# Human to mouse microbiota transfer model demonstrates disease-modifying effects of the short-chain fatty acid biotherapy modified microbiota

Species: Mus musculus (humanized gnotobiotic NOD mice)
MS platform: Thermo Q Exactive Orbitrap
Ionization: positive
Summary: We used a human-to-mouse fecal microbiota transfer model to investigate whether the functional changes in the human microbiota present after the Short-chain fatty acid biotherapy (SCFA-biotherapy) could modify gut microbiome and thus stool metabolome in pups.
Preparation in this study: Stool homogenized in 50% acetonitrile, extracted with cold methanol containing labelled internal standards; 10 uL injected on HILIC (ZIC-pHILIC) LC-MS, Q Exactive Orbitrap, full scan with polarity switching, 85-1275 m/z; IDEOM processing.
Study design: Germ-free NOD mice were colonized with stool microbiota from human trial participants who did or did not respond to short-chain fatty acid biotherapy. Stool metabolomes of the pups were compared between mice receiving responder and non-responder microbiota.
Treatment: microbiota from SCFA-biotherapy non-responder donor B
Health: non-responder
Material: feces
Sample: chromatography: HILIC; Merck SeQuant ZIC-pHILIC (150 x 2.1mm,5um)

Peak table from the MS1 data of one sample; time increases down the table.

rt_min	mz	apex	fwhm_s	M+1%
5.31	285.145	1.1e6	59	-
5.31	283.166	1.0e6	41	-
5.33	443.217	1.4e6	45	-
5.33	304.188	1.2e6	21	-
5.33	379.152	1.2e6	28	-
5.36	195.123	3.0e6	31	-
5.36	341.171	2.0e6	97	-
5.36	259.097	1.1e6	45	-
5.36	304.152	1.1e6	18	-
5.36	254.114	1.0e6	35	-
5.37	474.366	1.4e6	25	-
5.37	338.342	1.2e6	25	-
5.39	273.182	3.1e6	35	-
5.39	121.065	2.0e6	49	-
5.39	228.087	1.7e6	22	-
5.39	206.103	1.1e6	16	-
5.40	442.377	4.2e6	45	-
5.40	423.363	2.5e6	48	-
5.40	437.342	1.4e6	53	-
5.40	170.118	1.3e6	29	-
5.42	235.170	2.3e6	25	-
5.42	391.154	1.3e6	27	-
5.42	223.170	1.2e6	25	-
5.43	331.198	1.1e6	13	-
5.46	231.134	1.4e6	61	-
5.46	332.133	1.0e6	35	-
5.49	246.170	2.9e6	57	-
5.49	180.102	1.4e6	17	-
5.49	396.129	1.4e6	6	-
5.49	367.151	1.2e6	28	-
5.51	193.123	4.2e6	35	-
5.51	344.133	1.3e6	82	-
5.51	421.347	1.1e6	51	-
5.52	176.092	1.1e6	22	-
5.52	213.099	1.0e6	11	-
5.54	472.351	1.1e6	24	-
5.55	253.180	2.5e6	35	-
5.55	271.191	1.2e6	25	-
5.57	471.348	2.2e6	44	-
5.57	590.323	1.2e6	13	-
5.61	456.356	1.9e6	51	-
5.61	459.382	1.8e6	35	-
5.63	411.193	2.3e6	46	-
5.64	271.061	3.3e6	35	-
5.66	171.113	2.6e6	81	-
5.67	508.401	1.6e6	45	-
5.67	289.165	1.2e6	34	-
5.69	306.192	1.4e6	30	-
5.69	358.150	1.2e6	13	-
5.70	216.124	1.6e6	94	-
5.70	600.271	1.0e6	75	-
5.72	271.112	1.1e6	5	-
5.72	214.119	1.1e6	31	-
5.75	262.165	1.6e6	54	-
5.76	245.186	3.4e6	16	-
5.80	475.378	1.2e6	22	-
5.81	265.155	2.5e6	18	-
5.83	431.218	2.2e6	20	-
5.83	194.118	1.3e6	30	-
5.84	473.363	3.4e6	50	-
5.84	427.326	2.5e6	18	-
5.84	491.373	2.3e6	47	-
5.84	171.066	1.7e6	51	-
5.84	271.112	1.1e6	7	-
5.84	424.307	1.0e6	22	-
5.84	100.083	1.0e6	6	-
5.84	301.071	1.0e6	35	-
5.86	374.244	1.0e6	10	-
5.87	204.124	1.9e6	29	-
5.90	306.134	3.9e6	34	-
5.90	257.150	1.6e6	24	-
5.90	325.154	1.5e6	24	-
5.90	406.150	1.3e6	34	-
5.90	274.108	1.2e6	74	-
5.92	401.208	2.8e6	17	27
5.92	350.123	2.7e6	27	-
5.92	246.098	1.5e6	35	-
5.92	245.139	1.1e6	17	-
5.92	317.114	1.1e6	18	-
5.93	362.123	2.7e6	29	-
5.93	258.134	2.5e6	80	-
5.93	304.118	1.3e6	25	-
5.95	255.087	4.7e6	46	-
5.95	241.071	3.2e6	22	-
5.95	144.102	2.8e6	16	-
5.95	265.098	2.4e6	48	-
5.95	368.171	1.6e6	33	-
5.95	394.150	1.6e6	25	-
5.95	258.097	1.5e6	33	-
5.95	148.097	1.5e6	12	-
5.95	384.165	1.3e6	35	-
5.95	251.103	1.2e6	32	-
5.96	308.149	1.8e6	15	-
5.96	309.144	1.4e6	35	-
5.96	337.140	1.3e6	37	-
5.96	254.075	1.2e6	68	-
5.96	429.238	1.2e6	20	-
5.96	420.166	1.1e6	44	-
5.96	358.149	1.1e6	35	-
5.98	340.139	2.7e6	76	-
5.98	238.108	2.6e6	78	-
5.98	356.134	1.3e6	39	-
5.98	324.108	1.3e6	82	-
5.98	352.176	1.1e6	6	-
5.98	365.144	1.1e6	31	-
5.99	233.150	3.2e6	68	-
5.99	226.108	3.2e6	34	-
5.99	296.113	3.2e6	90	-
5.99	308.112	2.0e6	47	-
5.99	366.155	1.7e6	27	-
5.99	172.097	1.7e6	104	-
5.99	152.071	1.5e6	25	-
5.99	296.149	1.4e6	27	-
5.99	181.050	1.3e6	27	-
5.99	310.165	1.2e6	13	-
5.99	230.139	1.2e6	10	-
5.99	304.103	1.2e6	25	-
5.99	381.165	1.1e6	12	-
5.99	346.129	1.1e6	38	-
5.99	291.134	1.0e6	34	-
6.01	130.087	5.1e6	9	-
6.01	322.127	3.3e6	26	-
6.01	338.121	3.3e6	30	-
6.01	292.118	2.5e6	78	-
6.01	267.134	2.4e6	82	-
6.01	252.123	2.3e6	56	-
6.01	240.069	2.1e6	12	-
6.01	320.112	2.1e6	27	-
6.01	228.123	2.0e6	42	-
6.01	282.097	1.9e6	44	-
6.01	368.134	1.6e6	42	-
6.01	402.117	1.6e6	7	-
6.01	314.123	1.6e6	45	-
6.01	398.144	1.3e6	55	-
6.01	144.066	1.3e6	35	-
6.01	237.076	1.2e6	15	-
6.01	186.113	1.2e6	29	-
6.01	414.139	1.1e6	8	-
6.01	301.119	1.1e6	35	-
6.01	402.286	1.0e6	19	-
6.01	434.182	1.0e6	39	-
6.02	324.143	5.2e6	33	-
6.02	310.129	4.3e6	45	-
6.02	325.092	4.0e6	21	-
6.02	397.113	3.7e6	70	26
6.02	240.124	3.6e6	81	-
6.02	351.155	3.2e6	23	-
6.02	326.159	2.9e6	47	-
6.02	210.077	2.7e6	15	-
6.02	252.087	2.4e6	40	-
6.02	639.324	2.4e6	7	47
6.02	364.139	2.3e6	74	-
6.02	396.166	2.2e6	12	-
6.02	224.092	2.2e6	38	-
6.02	312.144	2.1e6	48	-
6.02	294.133	1.9e6	42	-
6.02	355.187	1.8e6	13	-
6.02	556.298	1.8e6	8	-
6.02	300.144	1.7e6	37	-
6.02	395.181	1.6e6	18	-
6.02	316.138	1.5e6	25	-
6.02	302.123	1.5e6	39	-
6.02	379.152	1.4e6	14	-
6.02	338.160	1.4e6	26	-
6.02	286.128	1.4e6	35	-
6.02	307.129	1.3e6	20	-
6.02	249.126	1.3e6	15	-
6.02	220.098	1.3e6	21	-
6.02	327.107	1.2e6	33	-
6.02	332.113	1.2e6	33	-
6.02	346.149	1.2e6	15	-
6.02	302.103	1.2e6	16	-
6.02	319.128	1.1e6	26	-
6.02	297.097	1.1e6	34	-
6.02	180.102	1.0e6	35	-
6.04	352.139	5.0e6	20	-
6.04	425.192	5.0e6	7	20
6.04	266.102	3.4e6	56	-
6.04	239.139	3.3e6	16	-
6.04	190.108	3.2e6	32	-
6.04	196.097	3.1e6	49	-
6.04	268.118	3.0e6	50	-
6.04	336.144	3.0e6	24	-
6.04	232.118	2.8e6	28	-
6.04	280.118	2.8e6	15	-
6.04	256.118	2.7e6	44	-
6.04	170.082	2.6e6	35	-
6.04	282.133	2.5e6	28	-
6.04	225.124	2.4e6	86	-
6.04	194.082	2.4e6	78	-
6.04	298.128	2.3e6	35	-
6.04	354.155	2.3e6	29	-
6.04	278.102	1.9e6	32	-
6.04	328.139	1.7e6	30	-
6.04	229.181	1.7e6	8	-
6.04	332.134	1.6e6	11	-
6.04	260.113	1.6e6	78	-
6.04	240.087	1.5e6	54	-
6.04	206.082	1.5e6	31	-
6.04	396.129	1.4e6	27	-
